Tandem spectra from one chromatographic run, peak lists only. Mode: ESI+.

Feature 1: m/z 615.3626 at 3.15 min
(85.065, 8)
(93.068, 7)
(95.050, 11)
(121.064, 25)
(122.105, 5)
(127.099, 5)
(135.081, 7)
(149.062, 6)
(154.981, 5)
(159.119, 6)
(163.076, 6)
(177.128, 60)
(178.130, 5)
(181.103, 5)
(184.174, 6)
(194.107, 12)
(199.059, 5)
(200.080, 7)
(204.180, 5)
(205.122, 100)
(206.100, 5)
(206.122, 6)
(220.999, 6)
(224.130, 8)
(255.122, 6)
(289.148, 6)
(308.185, 52)
(335.189, 7)
(353.187, 5)
(381.229, 6)
(476.217, 7)
(489.728, 5)
(501.160, 5)
(557.239, 5)
(559.771, 5)
(598.253, 5)

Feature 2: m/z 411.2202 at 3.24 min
(79.022, 17)
(85.063, 4)
(91.049, 4)
(98.972, 4)
(109.101, 13)
(131.086, 7)
(142.078, 4)
(145.063, 4)
(145.103, 6)
(147.080, 12)
(155.083, 7)
(157.102, 4)
(159.083, 4)
(171.084, 4)
(171.116, 6)
(179.106, 4)
(181.101, 23)
(183.115, 12)
(187.113, 5)
(195.117, 6)
(197.134, 4)
(199.110, 30)
(199.152, 5)
(201.122, 5)
(209.133, 5)
(213.126, 4)
(227.178, 6)
(229.195, 8)
(237.160, 3)
(251.180, 10)
(269.190, 31)
(270.199, 9)
(271.200, 6)
(287.204, 6)
(315.194, 100)
(316.202, 20)

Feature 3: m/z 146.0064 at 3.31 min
(71.929, 11)
(72.936, 35)
(86.005, 29)
(86.990, 39)
(87.995, 11)
(88.967, 9)
(90.948, 41)
(95.006, 16)
(95.999, 64)
(104.014, 14)
(106.921, 11)
(107.002, 14)
(109.959, 18)
(116.909, 23)
(116.983, 17)
(117.911, 24)
(118.904, 21)
(124.990, 13)
(125.012, 16)
(126.962, 19)
(133.912, 9)
(134.001, 19)
(134.919, 100)
(135.927, 10)
(136.917, 23)
(137.923, 9)

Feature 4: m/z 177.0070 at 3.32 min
(69.987, 3)
(72.990, 2)
(76.998, 9)
(86.002, 27)
(86.993, 9)
(87.998, 5)
(91.055, 3)
(95.009, 100)
(96.005, 26)
(97.004, 8)
(104.014, 43)
(105.012, 18)
(106.013, 2)
(107.000, 2)
(107.991, 2)
(108.993, 6)
(109.988, 2)
(116.006, 27)
(117.004, 17)
(118.001, 6)
(118.946, 2)
(118.992, 2)
(125.011, 15)
(126.009, 5)
(146.007, 4)
(147.007, 6)

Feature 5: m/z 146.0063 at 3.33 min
(72.938, 32)
(74.933, 12)
(77.984, 34)
(86.993, 100)
(90.947, 32)
(95.006, 88)
(96.002, 55)
(100.931, 20)
(104.012, 93)
(106.922, 7)
(107.958, 14)
(107.980, 20)
(108.919, 14)
(108.965, 16)
(109.969, 17)
(116.004, 15)
(116.978, 16)
(117.924, 5)
(122.919, 12)
(125.007, 8)
(134.918, 65)
(135.918, 20)
(136.914, 15)

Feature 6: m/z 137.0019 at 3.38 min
(74.013, 2)
(74.976, 5)
(76.994, 3)
(77.987, 26)
(79.021, 3)
(86.002, 21)
(86.068, 3)
(86.910, 3)
(86.993, 84)
(87.996, 6)
(88.022, 3)
(88.969, 2)
(95.009, 100)
(95.106, 4)
(95.998, 73)
(97.002, 3)
(99.007, 7)
(100.938, 3)
(102.953, 3)
(104.014, 22)
(105.011, 3)
(106.999, 5)
(109.986, 5)
(116.006, 12)
(116.997, 2)
(118.006, 2)
(118.988, 2)
(120.981, 2)
(125.010, 9)

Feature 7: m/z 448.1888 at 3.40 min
(116.985, 6)
(119.083, 6)
(134.981, 6)
(134.998, 8)
(140.012, 5)
(161.136, 6)
(176.987, 7)
(203.062, 14)
(232.051, 10)
(232.829, 5)
(245.057, 11)
(256.135, 6)
(269.104, 7)
(273.057, 11)
(274.276, 6)
(282.149, 6)
(287.056, 17)
(289.088, 6)
(294.149, 5)
(316.108, 6)
(330.126, 6)
(360.139, 6)
(370.193, 6)
(388.166, 32)
(389.168, 6)
(402.179, 5)
(405.172, 31)
(406.171, 5)
(407.167, 9)
(412.214, 7)
(414.247, 6)
(416.188, 10)
(417.174, 35)
(418.168, 7)
(433.176, 7)
(448.189, 100)

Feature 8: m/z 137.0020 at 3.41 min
(70.978, 2)
(74.006, 3)
(76.998, 9)
(77.955, 2)
(77.987, 21)
(78.013, 6)
(86.002, 19)
(86.992, 74)
(87.927, 2)
(87.997, 3)
(88.016, 3)
(94.946, 2)
(95.009, 100)
(95.071, 3)
(95.998, 41)
(97.006, 12)
(99.005, 4)
(104.014, 45)
(105.003, 2)
(107.003, 3)
(108.010, 5)
(109.986, 2)
(116.005, 8)

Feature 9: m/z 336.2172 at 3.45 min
(80.059, 4)
(85.032, 3)
(93.066, 6)
(98.978, 4)
(99.093, 3)
(101.949, 100)
(102.956, 3)
(104.063, 4)
(105.072, 25)
(115.055, 3)
(115.089, 4)
(119.960, 51)
(121.063, 6)
(134.075, 3)
(137.972, 20)
(139.035, 4)
(147.079, 7)
(152.953, 5)
(153.957, 3)
(155.982, 25)
(161.100, 4)
(167.105, 3)
(173.982, 4)
(175.220, 3)
(178.975, 4)
(179.964, 23)
(182.956, 3)
(189.129, 9)
(196.959, 6)
(197.016, 4)
(197.973, 78)
(200.953, 4)
(215.984, 66)
(248.095, 3)
(257.976, 17)
(275.975, 3)

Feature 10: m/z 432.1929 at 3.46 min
(134.995, 2)
(193.043, 4)
(195.082, 2)
(203.059, 4)
(231.044, 3)
(232.052, 2)
(232.112, 3)
(234.066, 3)
(243.063, 3)
(244.045, 3)
(258.063, 2)
(259.057, 3)
(260.049, 3)
(273.059, 6)
(300.079, 3)
(302.126, 2)
(330.129, 2)
(342.132, 3)
(343.126, 3)
(346.160, 9)
(354.208, 8)
(360.137, 8)
(367.176, 3)
(372.174, 10)
(374.154, 4)
(386.195, 4)
(389.177, 39)
(390.179, 13)
(392.162, 2)
(396.217, 13)
(397.227, 6)
(401.174, 4)
(402.186, 2)
(414.183, 5)
(417.169, 4)
(432.195, 100)

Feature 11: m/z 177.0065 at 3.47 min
(76.998, 3)
(86.003, 25)
(86.993, 10)
(87.997, 12)
(95.009, 100)
(95.063, 3)
(96.005, 29)
(97.002, 10)
(98.000, 3)
(98.996, 3)
(104.014, 44)
(105.013, 15)
(107.989, 2)
(108.997, 3)
(116.006, 40)
(117.003, 6)
(117.999, 13)
(118.995, 4)
(125.010, 17)
(126.008, 6)
(138.001, 4)
(146.008, 5)
(147.006, 12)

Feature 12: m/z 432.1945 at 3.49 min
(85.064, 3)
(167.087, 2)
(195.081, 4)
(196.079, 3)
(203.064, 2)
(218.044, 2)
(234.030, 3)
(248.044, 2)
(255.088, 3)
(259.053, 4)
(260.049, 4)
(270.150, 2)
(286.065, 2)
(288.084, 3)
(302.094, 2)
(302.132, 3)
(305.124, 3)
(330.122, 2)
(342.130, 6)
(346.163, 2)
(348.140, 2)
(354.209, 8)
(360.138, 4)
(361.135, 2)
(372.177, 5)
(374.155, 2)
(386.189, 4)
(389.178, 64)
(390.184, 16)
(391.173, 8)
(396.218, 25)
(397.226, 8)
(401.179, 3)
(414.186, 5)
(417.171, 3)
(432.196, 100)

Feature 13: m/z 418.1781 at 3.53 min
(196.018, 7)
(203.064, 7)
(212.037, 3)
(231.106, 3)
(234.031, 13)
(235.037, 4)
(243.056, 4)
(243.099, 4)
(245.065, 5)
(247.036, 8)
(259.054, 7)
(270.151, 8)
(289.188, 3)
(302.135, 5)
(305.124, 7)
(312.157, 5)
(313.164, 4)
(318.090, 7)
(328.091, 7)
(329.110, 4)
(330.120, 3)
(331.133, 4)
(340.189, 9)
(346.118, 13)
(372.172, 9)
(373.171, 4)
(375.118, 4)
(375.160, 84)
(376.172, 18)
(377.153, 4)
(382.201, 22)
(383.208, 5)
(400.171, 10)
(401.190, 5)
(403.157, 7)
(418.179, 100)

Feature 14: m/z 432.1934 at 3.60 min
(85.064, 4)
(119.084, 3)
(195.079, 4)
(203.064, 2)
(213.081, 3)
(231.046, 2)
(234.034, 2)
(247.040, 3)
(248.047, 2)
(254.079, 2)
(259.048, 2)
(260.044, 4)
(274.063, 2)
(276.076, 2)
(302.128, 6)
(316.104, 2)
(332.108, 3)
(342.125, 6)
(344.135, 2)
(354.208, 6)
(355.212, 3)
(360.135, 5)
(372.172, 15)
(373.178, 3)
(374.161, 4)
(386.190, 5)
(389.176, 54)
(390.180, 10)
(391.172, 6)
(396.218, 18)
(397.222, 5)
(401.175, 9)
(402.185, 3)
(414.183, 7)
(417.176, 4)
(432.195, 100)

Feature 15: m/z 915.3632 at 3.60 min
(79.020, 73)
(167.079, 87)
(213.089, 34)
(223.098, 39)
(231.098, 33)
(241.084, 51)
(259.143, 40)
(263.101, 45)
(269.119, 47)
(283.093, 39)
(291.091, 44)
(293.119, 44)
(295.098, 38)
(301.120, 37)
(314.133, 43)
(315.134, 52)
(317.158, 35)
(319.133, 52)
(333.148, 100)
(339.125, 39)
(343.140, 42)
(355.117, 47)
(361.149, 40)
(362.150, 35)
(371.130, 39)
(389.138, 52)
(397.176, 34)
(403.157, 51)
(407.154, 43)
(417.172, 35)
(439.177, 68)
(453.183, 34)
(463.182, 38)
(481.183, 69)
(499.196, 42)
(541.211, 61)

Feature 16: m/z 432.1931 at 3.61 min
(71.048, 7)
(85.062, 3)
(203.061, 3)
(222.029, 3)
(231.043, 4)
(232.052, 5)
(247.039, 3)
(248.045, 3)
(259.049, 4)
(260.048, 7)
(262.064, 4)
(274.062, 5)
(294.151, 2)
(302.097, 3)
(302.132, 11)
(316.108, 5)
(330.125, 2)
(332.133, 3)
(342.127, 4)
(344.140, 3)
(354.204, 6)
(360.137, 3)
(362.153, 4)
(364.194, 2)
(372.173, 40)
(373.176, 5)
(386.187, 3)
(389.176, 26)
(390.178, 10)
(391.176, 3)
(396.217, 11)
(397.224, 5)
(401.177, 18)
(402.181, 4)
(417.172, 4)
(432.194, 100)

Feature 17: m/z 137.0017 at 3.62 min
(73.993, 3)
(76.997, 5)
(77.973, 4)
(77.988, 14)
(80.991, 3)
(81.967, 3)
(86.002, 18)
(86.993, 79)
(95.009, 100)
(95.998, 50)
(97.004, 5)
(100.940, 5)
(104.014, 49)
(108.963, 4)
(116.007, 17)
(118.948, 6)
(125.011, 7)

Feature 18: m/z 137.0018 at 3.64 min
(70.979, 2)
(77.000, 3)
(77.972, 4)
(77.988, 23)
(78.916, 3)
(78.993, 8)
(79.022, 2)
(79.986, 2)
(86.004, 27)
(86.922, 2)
(86.992, 67)
(87.037, 3)
(87.921, 4)
(87.992, 9)
(95.009, 100)
(95.998, 83)
(97.004, 8)
(100.927, 3)
(102.952, 4)
(102.972, 2)
(104.014, 52)
(107.004, 3)
(107.997, 6)
(113.020, 2)
(116.004, 5)
(120.964, 2)
(125.010, 5)

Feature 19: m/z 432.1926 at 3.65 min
(72.051, 3)
(85.065, 3)
(119.084, 5)
(173.008, 2)
(196.093, 3)
(220.049, 2)
(223.043, 4)
(232.052, 6)
(245.056, 2)
(259.048, 3)
(261.053, 3)
(274.078, 3)
(285.180, 2)
(288.078, 4)
(302.088, 3)
(302.127, 8)
(305.119, 2)
(330.080, 4)
(333.137, 3)
(342.125, 5)
(360.138, 4)
(364.187, 2)
(372.175, 12)
(374.149, 4)
(374.662, 2)
(386.188, 3)
(389.118, 4)
(389.175, 48)
(390.184, 9)
(396.213, 15)
(397.229, 12)
(401.170, 12)
(402.183, 3)
(403.161, 3)
(417.173, 3)
(432.196, 100)

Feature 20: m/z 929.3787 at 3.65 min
(109.063, 39)
(165.089, 37)
(167.070, 40)
(169.088, 44)
(181.087, 36)
(235.112, 37)
(239.104, 35)
(241.084, 56)
(277.117, 44)
(295.092, 68)
(295.137, 45)
(297.134, 48)
(301.118, 38)
(311.124, 46)
(313.108, 55)
(315.132, 66)
(316.138, 56)
(317.123, 37)
(333.151, 60)
(337.144, 56)
(343.133, 78)
(347.127, 44)
(385.145, 58)
(403.153, 80)
(407.148, 81)
(417.168, 43)
(421.171, 100)
(431.151, 47)
(449.177, 49)
(463.178, 68)
(467.170, 40)
(481.186, 47)
(499.197, 71)
(500.211, 39)
(541.203, 72)
(542.224, 37)

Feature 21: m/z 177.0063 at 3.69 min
(76.996, 3)
(77.987, 2)
(79.015, 2)
(86.003, 33)
(86.994, 14)
(87.999, 11)
(91.054, 4)
(95.008, 100)
(96.007, 29)
(97.003, 16)
(97.990, 3)
(104.013, 48)
(105.012, 18)
(106.012, 6)
(107.000, 4)
(108.995, 6)
(116.006, 16)
(117.003, 15)
(118.000, 19)
(125.011, 8)
(126.010, 10)
(146.005, 5)
(147.004, 8)

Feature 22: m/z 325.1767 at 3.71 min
(73.064, 5)
(88.942, 3)
(90.904, 6)
(109.062, 5)
(125.071, 5)
(126.924, 3)
(131.002, 4)
(133.099, 3)
(143.015, 6)
(148.958, 7)
(153.895, 9)
(155.896, 5)
(157.031, 5)
(159.005, 5)
(167.001, 4)
(168.917, 37)
(168.995, 4)
(170.910, 4)
(171.906, 28)
(172.068, 2)
(173.883, 5)
(186.827, 4)
(186.929, 100)
(186.999, 11)
(187.937, 5)
(188.912, 5)
(189.888, 4)
(189.920, 5)
(246.931, 30)
(247.003, 5)
(253.008, 5)
(265.033, 3)
(281.167, 3)
(291.051, 3)
(310.154, 4)
(325.180, 52)

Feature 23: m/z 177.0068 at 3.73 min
(69.982, 2)
(76.999, 5)
(77.992, 4)
(86.003, 23)
(86.996, 20)
(87.997, 6)
(92.069, 2)
(95.008, 100)
(96.008, 34)
(97.002, 10)
(99.989, 3)
(104.014, 40)
(105.013, 12)
(107.001, 7)
(107.999, 2)
(108.993, 6)
(109.986, 2)
(116.006, 20)
(117.005, 20)
(118.000, 12)
(118.998, 3)
(125.011, 12)
(126.009, 9)
(127.001, 2)
(146.008, 7)
(147.004, 11)

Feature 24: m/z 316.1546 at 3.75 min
(71.916, 7)
(86.992, 6)
(95.089, 8)
(119.074, 6)
(120.063, 7)
(130.063, 21)
(131.072, 22)
(143.071, 24)
(144.077, 14)
(145.089, 16)
(157.091, 17)
(158.067, 11)
(159.104, 8)
(165.078, 7)
(185.078, 6)
(186.091, 8)
(186.121, 7)
(187.061, 7)
(188.069, 8)
(189.082, 8)
(198.028, 7)
(200.068, 7)
(200.114, 7)
(201.077, 10)
(201.154, 8)
(212.111, 8)
(228.070, 8)
(231.002, 6)
(240.102, 7)
(244.092, 6)
(246.075, 12)
(248.101, 6)
(258.065, 5)
(284.159, 6)
(288.156, 13)
(316.155, 100)

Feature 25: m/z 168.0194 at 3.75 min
(71.927, 7)
(77.012, 6)
(79.004, 11)
(85.965, 7)
(86.003, 6)
(90.004, 5)
(92.982, 14)
(96.000, 11)
(100.000, 78)
(100.991, 30)
(101.004, 25)
(101.998, 96)
(102.963, 10)
(102.986, 7)
(103.992, 7)
(104.904, 7)
(107.995, 8)
(108.018, 100)
(108.095, 6)
(109.007, 53)
(110.003, 21)
(110.914, 6)
(111.002, 8)
(112.002, 8)
(115.131, 6)
(118.020, 6)
(120.982, 13)
(126.929, 7)
(131.008, 10)
(134.919, 11)
(138.019, 36)
(138.989, 15)
(139.928, 9)
(151.994, 8)
(152.021, 7)
(155.021, 17)

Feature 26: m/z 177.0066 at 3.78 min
(76.999, 7)
(77.988, 3)
(86.003, 31)
(86.994, 11)
(87.931, 2)
(87.997, 9)
(91.054, 7)
(95.009, 100)
(96.007, 28)
(97.004, 6)
(97.992, 2)
(104.013, 48)
(105.011, 8)
(106.007, 3)
(107.001, 4)
(108.000, 2)
(116.006, 26)
(117.006, 10)
(118.002, 6)
(119.048, 3)
(120.942, 2)
(125.011, 10)
(126.008, 6)
(146.006, 3)
(147.007, 7)

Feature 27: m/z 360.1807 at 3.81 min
(109.098, 5)
(143.074, 7)
(144.083, 5)
(157.085, 6)
(158.096, 10)
(161.082, 5)
(175.068, 8)
(175.095, 5)
(184.075, 8)
(186.100, 5)
(187.059, 4)
(198.085, 8)
(201.079, 5)
(212.072, 5)
(213.076, 5)
(214.079, 7)
(216.064, 9)
(216.100, 9)
(226.087, 7)
(228.066, 8)
(228.101, 5)
(229.071, 8)
(229.152, 6)
(230.080, 6)
(230.136, 5)
(274.095, 7)
(284.166, 11)
(290.107, 5)
(300.157, 9)
(316.122, 6)
(318.170, 28)
(319.175, 5)
(328.155, 19)
(329.163, 6)
(330.128, 6)
(360.180, 100)

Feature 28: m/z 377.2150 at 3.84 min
(158.059, 3)
(184.078, 5)
(185.084, 3)
(186.052, 4)
(200.069, 6)
(201.080, 6)
(201.149, 4)
(204.065, 5)
(212.071, 6)
(213.079, 7)
(214.052, 4)
(214.086, 7)
(228.065, 3)
(229.073, 4)
(242.078, 3)
(266.082, 4)
(270.114, 5)
(270.152, 3)
(271.156, 14)
(272.165, 3)
(273.095, 3)
(274.100, 9)
(275.108, 6)
(283.153, 4)
(288.116, 3)
(298.112, 5)
(299.153, 5)
(300.158, 6)
(301.123, 7)
(314.173, 9)
(315.182, 5)
(342.171, 24)
(343.176, 4)
(345.189, 53)
(346.194, 9)
(377.216, 100)

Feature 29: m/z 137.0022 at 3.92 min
(74.973, 4)
(77.988, 8)
(78.009, 2)
(78.091, 2)
(83.028, 4)
(86.004, 26)
(86.993, 42)
(87.106, 4)
(87.885, 2)
(87.924, 6)
(88.990, 5)
(95.008, 100)
(95.998, 62)
(97.003, 10)
(100.937, 3)
(101.999, 4)
(102.950, 5)
(103.993, 3)
(104.016, 30)
(105.938, 2)
(106.003, 5)
(107.074, 4)
(116.005, 13)
(116.995, 5)
(118.994, 6)
(119.917, 3)
(120.956, 3)
(125.007, 4)

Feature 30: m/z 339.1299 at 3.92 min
(91.045, 17)
(93.068, 28)
(98.977, 32)
(101.952, 11)
(104.013, 14)
(105.063, 16)
(109.111, 17)
(116.987, 100)
(119.089, 15)
(134.934, 15)
(134.978, 14)
(134.994, 15)
(137.964, 14)
(149.101, 15)
(155.957, 18)
(157.103, 11)
(159.115, 12)
(161.084, 15)
(171.115, 13)
(172.956, 21)
(173.097, 16)
(176.991, 58)
(193.088, 13)
(195.001, 63)
(195.123, 16)
(203.035, 11)
(213.011, 18)
(213.130, 27)
(219.117, 25)
(237.055, 14)
(242.993, 14)
(280.132, 12)
(289.096, 12)
(289.192, 13)
(311.172, 11)
(322.171, 11)

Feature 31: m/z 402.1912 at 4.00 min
(156.081, 3)
(157.089, 3)
(170.095, 3)
(184.075, 6)
(186.053, 3)
(188.071, 4)
(190.050, 5)
(201.149, 9)
(212.072, 12)
(213.078, 6)
(214.086, 6)
(226.085, 4)
(228.102, 4)
(229.072, 4)
(230.081, 12)
(233.143, 3)
(240.103, 2)
(242.080, 3)
(243.089, 3)
(244.098, 4)
(256.097, 6)
(258.148, 3)
(272.091, 3)
(272.166, 3)
(282.148, 2)
(283.157, 10)
(284.164, 11)
(298.109, 5)
(300.160, 14)
(301.163, 3)
(328.156, 7)
(342.171, 16)
(343.177, 4)
(358.128, 2)
(360.182, 6)
(402.192, 100)

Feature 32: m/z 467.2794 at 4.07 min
(105.032, 6)
(105.067, 13)
(109.102, 9)
(119.083, 8)
(121.102, 14)
(131.082, 7)
(133.101, 6)
(135.080, 13)
(142.079, 8)
(143.084, 15)
(145.101, 17)
(147.113, 6)
(149.096, 13)
(150.173, 7)
(159.115, 17)
(160.124, 18)
(167.084, 6)
(169.102, 12)
(171.115, 13)
(173.135, 7)
(184.097, 7)
(187.149, 12)
(196.083, 7)
(197.128, 7)
(198.143, 8)
(199.107, 6)
(211.151, 9)
(215.148, 6)
(225.127, 6)
(225.161, 6)
(235.150, 8)
(257.152, 7)
(281.218, 6)
(309.225, 16)
(375.236, 20)
(467.281, 100)

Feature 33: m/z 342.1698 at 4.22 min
(77.038, 3)
(136.030, 3)
(148.037, 7)
(155.073, 4)
(156.080, 5)
(170.091, 4)
(172.039, 3)
(184.076, 7)
(186.054, 5)
(201.148, 7)
(212.073, 14)
(226.084, 4)
(227.087, 3)
(229.073, 3)
(230.077, 6)
(238.045, 3)
(239.057, 5)
(239.097, 3)
(240.064, 6)
(243.093, 6)
(252.066, 6)
(254.076, 6)
(256.058, 4)
(256.081, 4)
(256.108, 3)
(266.076, 4)
(271.085, 8)
(272.092, 12)
(284.086, 11)
(285.098, 6)
(296.107, 4)
(298.109, 15)
(299.110, 4)
(314.134, 3)
(314.164, 3)
(342.172, 100)

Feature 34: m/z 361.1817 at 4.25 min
(109.101, 4)
(129.056, 2)
(144.080, 4)
(145.088, 3)
(157.092, 3)
(172.075, 3)
(186.052, 3)
(200.073, 7)
(201.080, 11)
(213.079, 8)
(214.089, 13)
(215.094, 5)
(227.095, 5)
(228.063, 15)
(229.068, 8)
(230.079, 5)
(242.080, 3)
(249.096, 2)
(265.091, 4)
(266.101, 4)
(270.126, 2)
(270.154, 5)
(271.161, 5)
(272.158, 4)
(277.091, 4)
(289.089, 4)
(291.105, 10)
(299.157, 4)
(303.111, 6)
(304.092, 3)
(305.120, 4)
(306.112, 3)
(317.122, 16)
(318.127, 3)
(332.146, 3)
(361.184, 100)

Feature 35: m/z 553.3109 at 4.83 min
(79.019, 2)
(91.054, 2)
(147.116, 4)
(175.006, 2)
(223.064, 3)
(225.042, 8)
(226.031, 2)
(251.046, 100)
(252.046, 8)
(299.067, 3)
(307.109, 59)
(308.115, 8)
(325.125, 2)
(355.070, 2)
(363.083, 2)
(363.123, 5)
(363.172, 91)
(364.173, 16)
(419.235, 63)
(420.238, 12)
(475.258, 5)
(475.299, 33)
(476.298, 7)

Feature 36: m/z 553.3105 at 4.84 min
(79.019, 4)
(147.119, 3)
(175.017, 3)
(225.043, 5)
(251.046, 90)
(252.046, 12)
(307.109, 52)
(308.109, 3)
(363.173, 100)
(364.174, 12)
(379.308, 5)
(419.237, 48)
(420.237, 10)
(475.298, 26)
(476.303, 6)

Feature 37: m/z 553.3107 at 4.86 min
(79.020, 10)
(121.029, 2)
(147.115, 6)
(175.007, 3)
(223.065, 4)
(225.039, 4)
(227.024, 3)
(231.067, 4)
(250.992, 4)
(251.047, 95)
(252.051, 8)
(281.044, 2)
(281.179, 2)
(299.060, 2)
(306.096, 3)
(307.062, 5)
(307.111, 45)
(308.112, 9)
(363.174, 100)
(364.177, 18)
(371.100, 2)
(398.227, 2)
(404.774, 2)
(419.236, 60)
(420.233, 10)
(475.299, 25)
(476.303, 8)
(485.251, 2)

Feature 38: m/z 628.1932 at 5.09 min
(73.046, 36)
(91.057, 42)
(149.043, 5)
(167.055, 21)
(168.053, 5)
(207.031, 4)
(223.063, 51)
(224.065, 9)
(225.042, 99)
(226.044, 18)
(227.020, 5)
(227.045, 7)
(266.997, 24)
(268.002, 4)
(268.979, 8)
(281.051, 13)
(283.032, 18)
(285.011, 73)
(286.009, 15)
(297.082, 9)
(299.062, 100)
(300.062, 21)
(301.063, 11)
(302.061, 4)
(303.019, 11)
(355.070, 73)
(356.075, 18)
(357.068, 14)
(359.027, 12)
(360.045, 4)
(361.026, 5)
(371.102, 50)
(372.095, 8)
(373.084, 5)
(429.084, 14)
(445.125, 7)

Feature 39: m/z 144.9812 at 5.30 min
(116.972, 12)
(121.965, 100)
(123.989, 9)
(131.963, 25)

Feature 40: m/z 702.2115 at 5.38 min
(73.046, 21)
(91.057, 27)
(149.043, 8)
(151.040, 5)
(167.056, 33)
(207.033, 10)
(223.064, 46)
(224.065, 11)
(225.043, 83)
(226.042, 15)
(227.036, 12)
(239.090, 4)
(267.000, 7)
(268.977, 5)
(281.051, 14)
(283.030, 8)
(285.010, 69)
(286.011, 14)
(297.082, 12)
(299.062, 100)
(300.061, 19)
(301.062, 15)
(303.019, 11)
(341.019, 8)
(355.071, 79)
(356.071, 20)
(357.068, 8)
(359.029, 35)
(360.029, 13)
(361.031, 5)
(371.100, 50)
(372.104, 10)
(429.089, 29)
(430.091, 8)
(431.083, 6)
(445.122, 14)

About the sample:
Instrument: Maxis II HD Bruker q-TOF
Sample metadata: run type: standard
Title: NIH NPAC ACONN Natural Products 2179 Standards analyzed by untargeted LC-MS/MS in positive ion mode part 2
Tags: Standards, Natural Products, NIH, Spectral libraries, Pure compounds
